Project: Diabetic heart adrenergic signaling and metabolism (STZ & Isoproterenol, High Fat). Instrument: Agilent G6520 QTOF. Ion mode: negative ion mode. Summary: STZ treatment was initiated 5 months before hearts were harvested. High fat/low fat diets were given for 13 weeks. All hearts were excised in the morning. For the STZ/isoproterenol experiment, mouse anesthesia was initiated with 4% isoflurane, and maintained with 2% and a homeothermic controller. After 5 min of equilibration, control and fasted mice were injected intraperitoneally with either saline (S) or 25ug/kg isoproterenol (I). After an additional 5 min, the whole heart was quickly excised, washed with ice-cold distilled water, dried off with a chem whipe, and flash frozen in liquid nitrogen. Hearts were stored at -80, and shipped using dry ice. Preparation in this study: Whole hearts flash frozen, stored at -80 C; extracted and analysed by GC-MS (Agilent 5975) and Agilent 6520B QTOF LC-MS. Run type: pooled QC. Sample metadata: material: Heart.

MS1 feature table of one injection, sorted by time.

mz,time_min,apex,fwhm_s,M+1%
154.909,13.87,4.6e3,13,-
405.142,13.90,8.9e2,26,-
959.946,13.92,1.2e3,264,-
365.846,13.92,1.1e3,7,-
180.946,13.92,8.4e2,7,-
347.877,13.94,1.1e3,6,-
227.936,13.95,4.1e3,8,-
291.913,13.95,3.1e3,7,-
307.887,13.95,3.0e3,9,-
245.906,13.95,2.3e3,10,-
229.934,13.95,1.6e3,6,-
205.955,13.95,1.4e3,7,-
275.939,13.95,1.2e3,8,-
301.872,13.95,1.0e3,10,-
243.909,13.97,4.3e3,7,-
267.952,13.97,2.8e3,10,-
189.980,13.97,2.2e3,10,-
251.978,13.97,1.8e3,11,-
211.963,13.97,1.4e3,8,-
309.887,13.97,8.6e2,7,-
209.969,13.99,2.5e3,9,-
346.976,13.99,2.5e3,8,-
511.956,13.99,2.3e3,4,-
495.982,13.99,2.1e3,6,-
379.922,13.99,1.1e3,9,-
380.924,14.00,1.8e3,7,-
474.000,14.00,1.8e3,7,-
533.942,14.00,1.4e3,5,-
309.019,14.00,1.3e3,8,-
458.025,14.00,1.1e3,6,-
531.982,14.00,9.7e2,7,-
517.966,14.00,8.7e2,7,-
229.932,14.02,1.2e3,5,-
788.494,14.02,8.9e2,24,-
360.989,14.04,3.5e3,6,-
525.972,14.04,2.6e3,4,18
509.996,14.04,2.0e3,7,-
488.015,14.04,1.4e3,5,-
303.221,14.04,8.4e2,31,-
323.034,14.05,2.1e3,9,-
394.937,14.05,1.8e3,10,-
583.949,14.05,1.1e3,8,-
450.900,14.05,8.4e2,5,-
539.986,14.07,2.9e3,8,-
561.969,14.07,2.4e3,6,-
524.013,14.07,2.1e3,8,-
599.927,14.07,1.5e3,4,-
545.993,14.07,1.3e3,9,-
862.533,14.07,9.8e2,11,-
317.184,14.09,8.9e2,7,-
337.050,14.12,3.7e3,9,-
554.001,14.12,2.0e3,8,-
560.010,14.12,2.0e3,10,-
221.966,14.12,1.4e3,15,-
979.610,14.12,1.4e3,11,-
147.150,14.12,8.2e2,10,-
575.983,14.14,4.4e3,9,22
203.996,14.14,4.1e3,14,-
591.956,14.14,2.9e3,8,16
613.937,14.14,2.8e3,8,19
597.962,14.14,1.7e3,10,-
538.024,14.14,1.3e3,9,-
437.057,14.14,1.0e3,7,-
265.995,14.15,1.9e3,16,-
205.994,14.15,1.9e3,8,-
134.889,14.15,1.6e3,18,-
480.884,14.15,1.3e3,11,-
448.938,14.15,1.3e3,8,-
359.033,14.15,1.1e3,8,-
219.968,14.17,3.7e3,14,-
259.921,14.17,2.7e3,16,-
281.967,14.17,2.5e3,15,-
629.911,14.17,1.5e3,9,-
297.916,14.17,9.6e2,8,-
313.888,14.17,8.4e2,18,-
241.952,14.19,4.6e3,15,13
464.911,14.19,1.8e3,11,-
466.906,14.19,9.9e2,9,-
482.882,14.19,8.4e2,12,-
223.985,14.20,3.7e3,14,-
321.902,14.20,2.9e3,10,-
361.893,14.20,1.1e3,15,-
446.942,14.20,9.0e2,12,-
305.929,14.22,2.9e3,14,-
379.864,14.22,9.8e2,8,-
363.887,14.22,8.3e2,7,-
959.943,14.25,1.1e3,9,-
72.966,14.27,1.3e3,56,-
487.261,14.27,1.3e3,12,-
110.893,14.29,1.4e3,47,-
938.972,14.29,8.6e2,118,-
441.118,14.32,2.1e3,118,38
108.896,14.32,1.8e3,47,-
60.990,14.32,1.7e3,61,-
188.895,14.32,1.2e3,42,-
156.982,14.32,1.1e3,28,-
270.837,14.32,8.2e2,9,-
276.843,14.34,1.9e3,50,-
294.811,14.34,1.9e3,46,-
292.816,14.34,1.5e3,25,-
278.837,14.34,1.4e3,20,-
342.813,14.34,1.1e3,19,-
160.053,14.35,1.6e3,11,-
358.787,14.35,1.1e3,31,-
238.852,14.37,1.9e3,46,-
443.119,14.37,9.8e2,26,-
196.915,14.37,9.5e2,13,-
419.050,14.38,2.5e3,37,22
156.908,14.38,1.4e3,23,-
418.054,14.38,8.3e2,31,-
296.808,14.42,8.5e2,19,-
487.085,14.45,3.9e3,10,17
525.043,14.45,2.3e3,10,24
523.061,14.45,1.8e3,9,-
280.225,14.45,1.5e3,277,-
154.909,14.47,4.1e3,36,-
736.012,14.47,2.1e3,10,-
470.239,14.47,1.3e3,29,-
247.031,14.47,1.2e3,36,-
249.017,14.47,8.5e2,31,-
662.082,14.48,3.6e3,11,29
738.000,14.48,1.7e3,11,28
722.023,14.48,1.5e3,11,-
489.259,14.48,1.2e3,32,-
651.923,14.48,1.1e3,9,-
635.948,14.48,1.0e3,9,-
562.018,14.50,2.9e3,10,28
116.955,14.50,1.7e3,82,-
720.038,14.50,1.0e3,9,-
310.782,14.50,9.3e2,11,-
444.226,14.50,8.7e2,11,-
501.243,14.52,8.9e2,12,-
503.256,14.52,8.5e2,31,-
529.274,14.52,8.4e2,19,-
248.965,14.53,8.6e2,27,-
260.870,14.58,1.3e3,53,-
180.944,14.58,9.9e2,46,-
232.915,14.58,8.9e2,10,-
222.877,14.60,1.4e3,35,-
582.175,14.60,8.9e2,11,-
204.904,14.63,2.7e3,90,-
253.039,14.63,1.0e3,11,-
278.837,14.68,1.3e3,43,-
342.813,14.75,8.3e2,36,-
603.941,14.77,1.4e3,102,-
443.116,14.80,8.8e2,10,-
222.876,14.82,1.2e3,12,-
207.060,14.85,1.9e3,168,-
210.992,14.85,9.6e2,12,-
156.981,14.88,9.5e2,22,-
232.912,14.90,1.3e3,27,-
358.785,14.90,8.9e2,15,-
894.561,14.92,9.3e2,34,-
136.931,14.92,8.6e2,9,-
461.257,14.93,1.2e3,51,-
122.962,14.95,1.4e3,82,-
245.077,15.01,3.8e3,13,16
443.117,15.01,9.3e2,28,-
442.121,15.01,9.2e2,78,-
399.017,15.03,1.7e3,12,-
198.946,15.06,9.2e2,18,-
276.979,15.10,2.2e3,9,-
261.006,15.10,1.2e3,9,-
278.839,15.11,8.9e2,40,-
294.811,15.13,9.3e2,17,-
240.024,15.15,8.3e2,8,-
461.262,15.28,1.0e3,17,-
345.076,15.28,8.8e2,34,-
156.904,15.30,8.4e2,10,-
407.263,15.31,1.3e3,14,-
282.240,15.36,1.1e3,28,-
154.934,15.38,3.6e3,23,-
272.044,15.40,2.1e3,9,-
289.104,15.43,4.7e3,10,-
271.093,15.43,9.8e2,12,-
503.254,15.43,8.5e2,13,-
488.261,15.45,9.0e2,69,-
482.992,15.46,2.8e3,11,12
467.018,15.46,1.8e3,11,-
520.954,15.46,8.9e2,8,-
387.104,15.48,3.2e3,10,30
286.901,15.48,8.9e2,23,-
472.235,15.60,8.5e2,50,-
515.267,15.63,1.3e3,56,-
501.249,15.63,1.0e3,94,-
489.259,15.66,1.5e3,82,-
249.023,15.66,9.7e2,11,-
325.014,15.69,1.4e3,46,-
145.053,15.69,1.0e3,109,-
116.957,15.73,1.3e3,10,-
248.962,15.73,1.0e3,8,-
503.257,15.73,9.5e2,24,-
529.274,15.73,8.5e2,11,-
182.050,15.74,3.5e3,22,-
78.955,15.74,1.7e3,16,-
346.017,15.74,1.1e3,13,-
143.040,15.74,9.0e2,26,-
381.973,15.74,8.7e2,26,-
288.056,15.74,8.3e2,42,-
167.029,15.74,8.2e2,22,-
272.078,15.76,3.3e3,30,18
345.061,15.76,1.3e3,6,-
329.057,15.76,9.2e2,13,-
242.070,15.78,2.1e3,19,-
95.957,15.78,1.3e3,18,-
325.016,15.79,1.4e3,7,-
256.228,15.79,1.1e3,17,-
447.257,15.79,9.8e2,44,-
244.049,15.79,9.2e2,19,-
96.964,15.81,2.3e3,21,-
443.118,15.81,1.0e3,62,-
487.266,15.83,2.5e3,218,-
122.974,15.83,2.2e3,21,-
134.889,15.83,1.5e3,25,-
366.000,15.84,1.2e3,29,-
255.063,15.88,1.0e3,20,-
513.279,15.88,9.9e2,65,-
146.037,15.88,8.3e2,24,-
274.041,15.89,1.2e3,119,-
388.119,15.91,8.3e2,11,-
198.945,15.94,1.3e3,58,-
461.256,15.94,1.3e3,44,-
258.910,15.99,1.6e3,68,-
249.023,15.99,1.1e3,11,-
983.969,16.06,1.8e3,379,-
233.915,16.08,1.1e3,19,-
581.347,16.08,8.4e2,133,-
116.954,16.09,1.3e3,30,-
714.141,16.16,1.5e3,15,37
174.947,16.16,8.2e2,11,-
449.276,16.26,8.8e2,45,-
282.240,16.28,1.2e3,154,-
503.253,16.29,1.0e3,22,-
197.959,16.31,9.9e2,16,-
78.955,16.34,2.5e3,11,-
194.903,16.34,9.9e2,6,-
161.986,16.36,9.2e2,12,-
938.972,16.36,8.8e2,144,-
327.008,16.37,9.2e2,7,-
194.898,16.41,9.5e2,6,-
156.931,16.41,8.8e2,15,-
449.270,16.42,8.8e2,12,-
345.075,16.46,1.4e3,90,-
214.907,16.46,9.0e2,38,-
249.026,16.47,1.1e3,25,-
215.024,16.47,8.3e2,28,-
470.236,16.49,1.0e3,6,-
435.267,16.51,8.2e2,30,-
134.887,16.52,1.3e3,40,-
156.935,16.52,8.9e2,8,-
174.949,16.54,1.0e3,9,-
198.945,16.57,1.5e3,71,-
256.225,16.59,1.1e3,43,-
292.878,16.61,8.4e2,12,-
325.012,16.64,1.8e3,166,-
248.961,16.66,8.6e2,14,-
134.889,16.69,1.0e3,6,-
122.962,16.71,1.7e3,175,-
344.018,16.71,9.6e2,8,-
938.978,16.71,8.6e2,12,-
327.012,16.71,8.4e2,12,-
256.224,16.74,1.2e3,20,-
714.142,16.76,2.3e3,16,-
489.261,16.77,1.3e3,86,-
247.031,16.79,1.7e3,113,18
328.044,16.79,1.1e3,36,-
416.253,16.81,8.5e2,29,-
194.898,16.84,1.0e3,8,-
196.895,16.84,9.7e2,23,-
174.947,16.86,9.5e2,27,-
344.019,16.86,8.6e2,23,-
488.267,16.89,8.3e2,32,-
141.009,16.91,8.5e2,61,-
407.263,16.95,1.7e3,10,-
449.278,16.97,9.8e2,11,-
828.965,17.00,1.5e3,388,-
470.239,17.00,1.1e3,58,-
248.962,17.00,9.1e2,73,-
156.934,17.05,1.1e3,18,-
194.900,17.10,1.2e3,10,-
214.904,17.17,1.1e3,29,-
196.896,17.17,1.1e3,5,-
503.258,17.17,1.0e3,119,-
194.898,17.20,1.4e3,8,-
345.073,17.20,1.0e3,9,-
134.887,17.24,1.0e3,48,-
249.026,17.25,1.0e3,14,-
307.065,17.29,1.3e3,36,-
196.899,17.30,8.7e2,8,-
196.896,17.40,1.2e3,11,-
174.948,17.42,9.8e2,17,-
145.053,17.45,8.3e2,10,-
449.275,17.47,1.3e3,118,-
447.258,17.50,1.2e3,106,-
247.031,17.54,1.2e3,15,-
194.902,17.62,1.3e3,24,-
132.929,17.62,8.6e2,13,-
248.966,17.65,8.3e2,21,-
247.033,17.70,1.2e3,13,-
390.239,17.70,8.8e2,85,-
938.973,17.72,9.3e2,285,-
515.262,17.82,8.5e2,17,-
287.901,17.85,1.1e3,63,-
635.313,17.87,9.5e2,33,-
327.007,17.88,8.4e2,17,-
256.225,17.90,1.1e3,193,-
307.068,17.90,1.0e3,36,-
603.941,17.93,1.7e3,235,-
463.259,17.93,8.3e2,34,-
247.034,18.00,9.9e2,9,-
364.876,18.02,1.4e3,46,-
489.262,18.02,1.3e3,63,-
257.913,18.02,8.9e2,15,-
194.898,18.03,1.4e3,22,-
203.058,18.03,1.1e3,22,-
461.257,18.05,2.1e3,188,-
217.076,18.07,1.5e3,16,-
233.915,18.08,3.6e3,92,-
156.937,18.08,1.0e3,46,-
959.946,18.10,9.1e2,224,-
136.930,18.12,2.3e3,131,-
116.950,18.12,1.5e3,76,-
268.894,18.15,8.9e2,11,-
210.921,18.17,2.5e3,138,-
229.073,18.18,2.3e3,40,-
257.918,18.18,9.0e2,10,-
287.899,18.20,1.4e3,62,-
239.024,18.20,1.1e3,14,-
234.913,18.23,3.2e3,101,-
310.890,18.25,1.7e3,88,-
194.900,18.25,1.3e3,12,-
447.049,18.26,1.6e3,13,-
304.048,18.26,8.9e2,8,-
447.045,18.28,1.5e3,13,-
366.872,18.28,8.7e2,59,-
433.280,18.33,2.9e3,310,34
408.266,18.33,9.6e2,73,-
253.040,18.35,3.5e3,23,-
257.913,18.36,9.1e2,26,-
281.034,18.38,1.1e3,6,-
352.070,18.40,1.2e3,8,-
214.906,18.41,1.7e3,93,-
435.268,18.41,8.2e2,17,-
407.266,18.45,2.7e3,235,-
340.044,18.45,9.7e2,19,-
288.898,18.46,3.8e3,111,-
268.890,18.46,1.0e3,81,-
132.927,18.46,8.8e2,32,-
112.982,18.48,1.8e3,8,-
231.087,18.48,1.2e3,29,-
292.880,18.50,2.8e3,89,-
357.094,18.50,1.1e3,10,-
156.934,18.50,1.0e3,7,-
247.035,18.50,1.0e3,10,-
155.939,18.50,9.4e2,43,-
312.889,18.51,8.7e2,14,-
196.895,18.53,1.5e3,88,-
463.254,18.53,1.0e3,35,-
245.098,18.55,1.3e3,7,-
204.904,18.56,8.7e2,54,-
263.100,18.58,8.3e2,10,-
364.876,18.61,1.6e3,38,-
377.123,18.61,1.4e3,7,-
174.946,18.61,1.1e3,23,-
293.881,18.61,8.5e2,14,-
245.998,18.63,1.0e3,9,-
309.091,18.66,1.6e3,16,-
156.938,18.66,8.8e2,14,-
243.099,18.66,8.5e2,10,-
447.258,18.68,9.8e2,57,-
202.058,18.68,9.7e2,7,-
435.267,18.68,8.3e2,52,-
231.056,18.73,2.9e3,4,-
261.061,18.73,1.8e3,7,-
194.897,18.73,1.2e3,6,-
71.010,18.75,2.8e3,10,-
189.047,18.75,1.5e3,10,-
205.062,18.76,1.4e3,11,-
322.032,18.76,1.2e3,10,-
133.004,18.76,9.5e2,9,-
635.099,18.76,9.0e2,7,-
247.032,18.76,8.5e2,13,-
144.059,18.76,8.3e2,8,-
218.058,18.78,4.1e3,9,-
282.240,18.80,1.1e3,24,-
203.051,18.81,3.2e3,7,-
189.054,18.81,1.3e3,10,-
112.043,18.81,1.1e3,14,-
156.022,18.83,1.3e3,9,-
463.251,18.83,8.3e2,14,-
114.013,18.85,2.1e3,9,-
449.274,18.85,1.0e3,85,-
88.035,18.86,1.9e3,9,-
116.952,18.88,1.1e3,16,-
628.035,18.89,4.1e3,10,-
629.110,18.89,2.6e3,10,30
644.008,18.89,2.2e3,10,31
336.886,18.89,1.3e3,71,32
200.049,18.89,9.6e2,8,-
161.037,18.93,3.1e3,8,-
